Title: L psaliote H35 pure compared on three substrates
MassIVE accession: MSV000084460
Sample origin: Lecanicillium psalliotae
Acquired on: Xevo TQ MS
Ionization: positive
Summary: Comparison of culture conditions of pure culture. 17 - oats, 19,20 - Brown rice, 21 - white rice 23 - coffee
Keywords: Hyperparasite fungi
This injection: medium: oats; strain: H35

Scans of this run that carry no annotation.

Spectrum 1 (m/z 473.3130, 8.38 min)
473.317:76 418.255:110 417.254:275 363.199:30 362.194:193 361.191:999 306.132:22 305.130:139

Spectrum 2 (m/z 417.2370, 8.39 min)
368.110:123 365.256:23 363.191:92 362.193:225 361.447:44 361.191:999 351.228:26 349.099:24 306.141:22 306.128:78 305.235:45 305.141:214 305.127:335 299.261:37 265.078:27 253.199:33 249.067:135 243.209:29 233.092:42 207.868:36 199.150:47 189.004:26 180.054:41 177.170:27 157.092:22 149.072:25 143.091:23 119.086:58

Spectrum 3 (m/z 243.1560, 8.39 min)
243.153:169 217.104:143 203.138:151 202.208:176 201.209:285 201.040:999 197.102:151 188.158:201 187.153:160 178.086:151 176.155:235 173.131:109 161.135:311 159.122:134 137.064:193 133.104:394 131.081:235 130.077:529 119.086:143 118.952:176 109.100:151 105.074:130 104.063:134 81.069:193 79.053:117

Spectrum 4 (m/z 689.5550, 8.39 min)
687.513:382 681.412:335 672.483:183 671.511:215 654.482:194 651.401:162 602.413:335 601.402:999 561.400:298 559.400:151 559.361:305 558.382:632 543.238:162 529.350:167 504.375:157 483.337:136 479.455:157 410.255:178 409.254:419 408.241:183 391.213:476 353.239:204 351.212:204 309.275:450 184.071:555 149.135:204 139.069:162 97.100:178

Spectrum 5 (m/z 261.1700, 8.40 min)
243.218:201 243.202:999 236.132:108 220.942:123 220.065:385 210.111:185 197.066:208 190.168:299 187.157:271 187.146:82 177.169:100 163.155:127 163.143:308 162.142:208 161.126:476 149.131:262 147.116:200 141.002:185 135.119:400 133.099:153 132.994:300 131.094:223 125.098:239 121.101:467 109.094:162 106.070:112 105.068:100 93.072:100

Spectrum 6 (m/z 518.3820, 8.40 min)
518.380:530 515.385:391 503.418:302 499.377:444 477.430:302 476.404:391 473.310:391 431.308:302 410.350:462 409.350:409 395.328:373 361.195:999 361.174:296 322.279:373 307.123:373 305.133:853 281.224:391 277.216:355 265.213:409 227.174:406 226.178:302 223.062:355 193.122:320 183.091:320 174.089:409 173.084:586 151.114:302 89.052:462

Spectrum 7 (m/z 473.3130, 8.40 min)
473.319:70 419.261:47 418.259:71 417.259:326 363.189:28 362.199:180 361.379:20 361.193:999 309.105:21 305.266:22 305.125:203 296.134:21 252.187:35 249.071:56 174.148:23 163.105:67

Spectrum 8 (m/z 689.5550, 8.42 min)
689.550:327 673.499:457 672.472:298 671.551:306 671.492:425 671.459:507 631.506:798 614.404:328 601.419:309 573.256:268 560.420:393 560.379:455 559.356:574 558.380:585 530.337:432 518.383:298 449.256:263 433.728:298 433.290:492 409.263:466 409.243:481 359.271:268 354.228:328 353.226:984 283.255:313 199.151:239 177.057:999 121.096:440

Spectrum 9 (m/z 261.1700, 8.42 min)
246.125:182 245.225:297 244.211:311 243.208:999 223.060:402 222.185:169 219.115:597 216.180:454 209.080:193 203.113:232 191.147:234 187.152:610 173.132:181 161.128:221 159.116:324 147.119:190 145.100:208 135.118:182 133.100:258 131.088:259 123.118:298 109.083:208 107.082:766 105.078:303 105.070:196 97.067:273 95.092:273 79.052:294

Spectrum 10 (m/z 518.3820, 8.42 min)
503.426:533 479.315:821 477.313:422 476.410:732 476.316:444 473.311:666 451.343:770 439.349:732 417.261:488 399.334:466 375.244:466 321.017:511 283.266:422 225.050:533 201.165:511 193.154:533 187.122:799 184.097:422 177.082:444 171.118:666 165.087:511 161.133:422 134.086:444 133.102:605 133.087:547 129.069:466 95.090:555 81.075:999

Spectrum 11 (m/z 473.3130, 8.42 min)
459.389:46 435.361:78 431.298:147 425.329:50 419.339:41 418.262:92 417.250:208 417.208:57 405.155:44 362.210:108 362.192:66 361.194:999 338.116:64 330.978:46 327.265:50 325.172:60 317.276:53 305.120:110 289.250:44 269.039:46 263.238:44 263.069:80 207.083:59 198.138:50 157.052:71 123.124:60 93.075:62 89.067:48

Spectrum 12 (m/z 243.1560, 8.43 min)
225.131:187 216.192:176 201.067:243 201.045:487 200.158:446 173.130:785 162.942:241 151.148:311 147.123:999 131.090:352 124.089:176 119.098:365 117.069:254

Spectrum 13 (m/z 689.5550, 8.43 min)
675.571:472 671.475:548 657.446:327 653.514:302 652.061:290 649.369:314 615.398:363 614.409:665 614.382:444 607.362:399 567.910:266 526.403:302 503.361:472 421.292:290 410.265:314 409.250:593 407.250:266 395.278:399 353.243:364 353.231:999 351.207:435 351.145:484 344.007:290 313.275:556 306.312:387 245.220:568 155.072:834 93.073:423

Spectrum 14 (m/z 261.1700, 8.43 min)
243.214:999 221.083:126 186.137:257 178.173:188 163.111:129 159.114:144 139.071:129 135.999:336 132.998:384 109.068:153 107.092:201 107.081:163 91.060:455 67.056:148

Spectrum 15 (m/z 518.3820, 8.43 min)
503.431:134 502.417:212 501.431:606 501.387:275 479.330:165 463.257:228 443.399:126 423.303:157 397.119:305 371.155:142 369.297:260 353.248:126 310.100:165 301.134:157 283.259:346 273.161:684 265.209:150 207.025:126 194.046:165 187.111:244 176.007:134 169.100:236 145.103:999 145.063:330 133.082:173 131.089:370 119.088:165 105.068:212

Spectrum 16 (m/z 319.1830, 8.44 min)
319.179:149 302.219:456 301.217:999 301.190:90 281.057:352 279.095:264 277.260:69 267.010:211 265.027:84 261.134:107 243.220:69 222.180:77 212.148:69 212.121:176 185.121:130 107.088:54 70.071:69

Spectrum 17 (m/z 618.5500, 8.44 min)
608.579:138 603.523:199 603.464:180 602.508:183 474.379:223 340.287:368 340.272:381 337.419:131 337.234:455 335.218:327 323.278:370 322.275:999 320.252:397 304.264:260 189.162:159 185.127:190 177.156:138

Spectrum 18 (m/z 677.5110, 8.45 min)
677.507:999 675.468:60 660.432:76 647.482:63 605.988:163 535.349:68 517.508:63 517.373:98 507.364:152 506.362:109 505.372:177 505.343:377 490.358:101 489.352:571 422.226:128 421.222:389 400.239:79 383.270:177 352.160:79 339.286:60 337.304:60 298.288:103 268.092:125 211.094:84 168.109:76 135.119:73 123.119:106

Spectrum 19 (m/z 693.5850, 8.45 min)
607.423:659 395.276:999 377.270:359 339.249:775

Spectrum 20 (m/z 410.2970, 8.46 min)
391.224:55 260.243:100 259.241:76 231.141:78 215.106:50 207.133:66 206.127:219 203.104:208 191.184:70 191.108:604 190.095:61 189.168:53 189.092:643 177.095:132 175.148:54 175.076:52 165.091:68 164.085:70 152.081:134 151.076:999 150.072:78 150.062:95 149.132:93 121.099:60 109.103:56 107.086:109 95.087:76 81.071:67

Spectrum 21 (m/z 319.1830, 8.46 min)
307.210:74 304.128:166 303.199:80 302.220:247 302.205:342 301.220:999 301.203:604 292.148:92 282.128:73 282.052:137 281.100:74 279.092:624 261.142:199 261.132:97 239.061:97 221.126:74 176.983:103 172.094:85 136.123:90

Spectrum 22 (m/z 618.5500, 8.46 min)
527.476:85 400.369:75 341.293:70 341.280:160 341.203:251 340.283:172 338.244:77 337.240:239 322.273:999 304.254:127 243.208:63 177.055:69 131.079:73 95.089:104

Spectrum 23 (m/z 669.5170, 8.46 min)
652.457:371 651.481:320 637.466:953 586.393:283 585.410:433 582.384:609 581.365:352 571.402:258 561.381:496 483.363:452 467.402:370 467.377:326 433.197:358 397.228:302 391.250:911 391.228:358 390.230:452 389.232:999 355.283:572 335.219:553 333.205:905 263.238:590 227.124:525 223.134:264 196.063:358 171.110:264 163.146:667 147.120:346

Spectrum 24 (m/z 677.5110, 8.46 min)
677.502:999 675.740:49 643.420:49 608.447:106 578.215:38 518.365:241 505.349:428 490.349:40 489.374:69 489.352:223 489.337:96 485.114:49 424.221:38 422.219:52 421.217:376 385.338:41 341.319:50 339.285:113 311.233:41 298.282:72 195.099:65 191.111:38 170.995:38 161.093:90 133.086:193

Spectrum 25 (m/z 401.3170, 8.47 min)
383.335:999 383.233:274 370.301:231 365.313:538 360.179:176 331.263:483 323.268:395 309.261:417 291.230:231 285.258:318 283.254:659 259.146:174 257.221:220 244.054:176 243.176:231 230.109:285 227.175:231 225.163:252 213.163:220 203.129:187 191.188:165 161.137:296 161.103:261 159.120:283 133.096:582 121.095:472 121.064:285 95.092:296

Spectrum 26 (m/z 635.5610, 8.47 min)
619.413:270 619.361:365 606.510:270 548.428:594 507.282:283 503.991:378 475.358:338 450.338:324 359.159:257 357.212:257 355.287:689 353.230:338 322.148:351 281.248:365 279.240:283 239.129:365 206.112:338 195.102:675 184.072:338 171.097:351 165.122:662 147.114:945 141.124:810 139.116:999 137.097:324 95.088:351 93.066:257 81.070:513

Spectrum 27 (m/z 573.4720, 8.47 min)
573.479:856 556.438:609 555.442:999 539.448:231 539.424:428 537.442:283 537.421:319 527.210:308 522.467:170 522.422:503 521.438:233 519.420:170 487.378:446 413.320:207 293.204:283 279.241:636 279.223:602 277.214:251 275.207:302 261.227:226 259.209:471 242.196:220 241.202:396 229.154:182 175.150:251 135.119:270 121.103:226 119.084:358

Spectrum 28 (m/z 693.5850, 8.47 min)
607.413:755 395.275:999 377.266:376 340.257:233 339.257:309 339.241:319

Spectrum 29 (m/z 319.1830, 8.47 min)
304.226:50 303.313:173 303.293:62 303.205:53 303.155:94 303.138:119 302.216:60 301.211:999 301.116:47 290.189:47 282.278:107 282.218:50 281.051:40 280.107:44 265.009:56 260.201:50 217.209:56 195.130:40 111.116:113 95.082:41

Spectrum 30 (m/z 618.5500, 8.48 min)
520.393:443 464.392:171 463.313:157 393.261:356 341.211:999 340.286:275 322.270:948 321.240:346 321.227:260 240.199:161 227.172:194

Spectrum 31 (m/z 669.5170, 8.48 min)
659.292:243 652.466:210 651.458:326 631.429:172 623.468:184 585.416:319 581.384:999 544.375:142 543.350:209 541.386:207 541.366:510 540.376:160 531.376:142 467.379:162 467.359:161 419.272:166 399.241:450 391.259:139 391.244:228 389.225:629 381.223:219 356.290:148 335.217:645 333.202:544 317.214:157 245.237:139 183.126:178 95.088:142

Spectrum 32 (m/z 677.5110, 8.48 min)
677.510:999 675.503:93 662.571:70 661.437:139 635.220:124 557.645:85 517.401:116 506.395:259 505.348:197 490.364:321 489.363:100 467.341:248 459.119:81 424.235:112 422.228:120 421.166:77 419.226:515 405.214:108 379.303:124 368.248:306 363.316:159 354.286:93 347.064:74 321.253:116 291.135:112 268.162:108 167.109:73 107.083:143

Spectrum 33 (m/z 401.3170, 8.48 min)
401.316:999 383.331:261 361.156:145 361.117:87 356.207:82 355.217:193 319.018:82 289.255:116 283.263:164 275.192:106 260.203:77 253.200:77 245.229:174 231.176:116 217.107:116 214.152:97 191.115:71 189.167:77 175.144:87 173.125:179 135.117:82 68.056:138

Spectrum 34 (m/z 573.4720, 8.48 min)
558.470:199 557.368:228 556.467:186 555.434:631 538.437:236 537.435:501 527.445:199 425.329:192 409.324:280 399.326:464 289.224:192 285.101:280 261.222:825 260.222:457 259.214:999 255.206:236 241.200:559 194.104:199 185.130:243 174.140:251 173.137:412 165.126:192 145.024:184 135.120:354 131.088:745 121.095:183 81.070:221 73.069:280

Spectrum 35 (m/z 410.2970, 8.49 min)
354.229:91 341.250:92 328.228:100 274.191:106 259.154:143 218.128:131 206.129:113 204.113:167 193.049:147 191.174:96 191.121:178 191.107:459 190.091:135 189.090:602 175.077:123 165.087:276 163.148:139 163.080:84 152.085:280 151.105:100 151.076:999 150.067:314 145.103:84 133.104:261 121.102:110 117.073:94 109.107:87 81.071:153

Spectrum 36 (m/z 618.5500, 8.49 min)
616.462:85 602.536:92 600.506:158 579.338:76 452.301:72 411.383:112 341.207:608 338.277:127 337.236:133 323.279:349 323.193:142 322.272:999 321.241:81 320.227:142 319.219:130 304.258:85 275.204:77 261.224:90 223.132:160 145.092:139 133.100:103 120.089:101 109.103:72

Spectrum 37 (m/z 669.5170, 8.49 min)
667.776:175 659.786:303 652.458:203 651.435:203 635.523:182 586.398:675 585.418:157 582.384:539 582.354:171 581.378:360 557.407:196 557.383:458 557.350:507 543.359:414 541.366:425 445.270:153 399.237:232 391.255:218 389.228:344 381.235:268 376.284:403 337.271:189 336.229:349 335.261:360 335.217:999 333.208:215 317.210:180 123.076:160

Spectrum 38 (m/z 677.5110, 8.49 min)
675.497:999 675.463:506 661.566:329 661.549:341 660.525:487 560.487:435 550.530:487 523.350:331 507.381:348 503.357:296 467.358:383 433.739:296 423.255:313 406.232:661 379.305:403 379.293:335 369.268:470 353.269:641 353.250:605 349.236:679 347.226:348 297.291:348 279.231:435 278.224:365 266.249:591 197.140:313 185.061:505 95.085:760

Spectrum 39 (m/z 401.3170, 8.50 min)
386.288:220 386.211:220 377.271:999 375.307:480 365.305:285 361.227:220 359.314:545 347.189:313 347.176:232 345.260:220 341.325:337 329.216:545 305.133:220 297.310:467 291.113:428 286.136:220 283.231:376 271.209:324 259.166:220 257.152:441 189.165:713 182.109:311 177.149:260 171.103:324 159.118:208 155.084:220 143.082:428 137.053:220

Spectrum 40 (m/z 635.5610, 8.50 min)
635.553:999 606.397:213 591.449:213 586.457:826 580.286:204 461.191:179 358.131:222 338.274:613 311.296:187 295.063:204 285.267:298 279.234:464 279.217:201 262.211:390 245.220:213 235.234:230 184.085:367 165.087:204 161.140:435 152.119:239 147.116:375 119.094:247 119.080:247 109.102:390 107.082:170 95.090:290 94.072:170 81.069:204

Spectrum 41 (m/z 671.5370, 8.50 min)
391.243:391 375.252:394 335.218:999 333.196:213 321.250:234

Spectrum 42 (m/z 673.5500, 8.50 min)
671.483:999 392.251:198 377.266:735 375.250:619 337.233:256 321.241:208 319.224:268 184.074:208

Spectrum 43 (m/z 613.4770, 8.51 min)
597.482:205 597.433:187 596.441:323 595.468:428 595.425:999 539.449:294 491.337:521 433.265:215 337.271:699 336.223:360 335.222:289 333.197:315 319.227:352 279.232:327 261.218:268 247.200:190 161.132:398 107.087:253 81.073:217

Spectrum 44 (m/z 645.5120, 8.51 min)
643.495:246 629.485:167 627.460:999 627.428:251 620.459:157 573.406:494 534.383:413 513.862:153 489.353:177 391.212:187 390.236:384 342.766:157 333.204:314 319.217:197 317.254:177 311.100:216 292.213:207 275.226:251 227.183:167 187.150:202 115.081:207 107.086:241 91.053:202

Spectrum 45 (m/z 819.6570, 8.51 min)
804.568:140 695.423:131 661.482:355 626.412:112 625.415:165 625.392:247 557.351:121 539.316:999 521.339:145 521.302:303 507.370:154 435.310:112 381.242:103 368.147:112 175.148:103 165.979:126 135.079:425

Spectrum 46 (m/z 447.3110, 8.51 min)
429.326:552 415.362:319 393.285:319 392.257:298 391.273:574 391.214:298 369.303:361 365.716:298 351.214:510 343.017:765 342.017:446 341.025:276 328.948:319 318.245:383 317.215:999 314.261:276 289.210:298 285.014:425 280.226:956 255.096:361 245.153:595 238.127:552 203.118:362 203.108:620 182.128:595 175.143:313 112.988:298 91.053:319

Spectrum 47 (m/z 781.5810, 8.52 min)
658.498:23 657.497:112 656.496:334 656.089:20 655.490:999 376.271:22 322.071:23 319.227:33 311.299:23

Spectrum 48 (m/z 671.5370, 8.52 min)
391.245:657 375.250:486 335.219:999 319.220:581

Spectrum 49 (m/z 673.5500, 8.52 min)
673.560:268 671.480:999 376.254:306 375.247:375 337.232:328 321.241:253 319.226:274

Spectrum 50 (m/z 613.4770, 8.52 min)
596.429:405 595.438:999 492.345:201 491.336:782 335.220:395 277.214:279 263.237:182

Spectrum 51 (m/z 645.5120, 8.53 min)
643.503:247 628.459:355 627.475:815 626.476:274 606.388:296 574.418:999 573.413:516 390.228:365 389.244:253 375.244:220 337.281:270 334.202:235 333.208:296 331.193:344 319.233:338 319.161:338 261.216:655
